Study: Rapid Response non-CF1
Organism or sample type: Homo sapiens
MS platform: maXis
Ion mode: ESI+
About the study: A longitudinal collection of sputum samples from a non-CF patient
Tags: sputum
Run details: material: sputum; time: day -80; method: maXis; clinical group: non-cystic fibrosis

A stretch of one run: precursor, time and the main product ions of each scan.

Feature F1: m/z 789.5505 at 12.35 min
m/z Intensität
184.075 12
208.107 6
279.087 8
297.092 9
298.102 7
353.166 6
729.523 9
786.585 9
787.598 9
789.549 100

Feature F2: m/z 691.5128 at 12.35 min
m/z Intensität
56.980 17
129.891 17
130.099 19
177.114 17
530.741 17
574.515 17
577.364 22
579.382 26
689.502 46
691.514 100

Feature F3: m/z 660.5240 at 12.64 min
m/z Intensität
49.931 30
91.054 27
117.089 27
159.114 27
203.129 28
234.177 28
327.807 28
353.264 29
496.267 32
660.524 100

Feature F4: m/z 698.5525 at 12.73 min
m/z Intensität
163.076 10
181.048 44
207.065 13
209.079 18
235.059 13
253.068 100
254.073 11
309.133 17
310.132 9
327.143 18

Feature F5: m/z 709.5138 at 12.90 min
m/z Intensität
439.201 22
495.270 67
551.328 53
552.329 26
592.503 23
607.391 77
608.399 44
609.408 24
639.497 69
663.454 100

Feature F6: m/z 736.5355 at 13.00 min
m/z Intensität
87.040 13
157.129 13
184.072 100
185.039 12
187.102 15
243.236 12
575.017 13
608.399 18
617.500 23
667.538 12

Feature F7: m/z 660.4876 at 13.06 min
m/z Intensität
383.139 10
439.205 37
495.269 100
496.267 25
551.329 71
552.334 14
591.495 25
592.499 15
593.507 12
607.391 35

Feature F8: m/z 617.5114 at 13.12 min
m/z Intensität
89.058 12
133.084 10
162.049 10
226.950 10
233.117 10
279.156 12
533.235 11
614.337 10
615.577 12
617.510 100

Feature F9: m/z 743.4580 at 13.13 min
m/z Intensität
184.071 54
239.060 17
241.073 16
252.314 17
306.279 59
601.518 16
603.538 23
603.591 16
617.513 100
618.515 23

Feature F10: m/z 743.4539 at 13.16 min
m/z Intensität
83.058 20
175.129 14
184.071 100
185.079 14
306.282 20
403.117 13
601.510 17
617.507 51
618.509 16
685.439 16
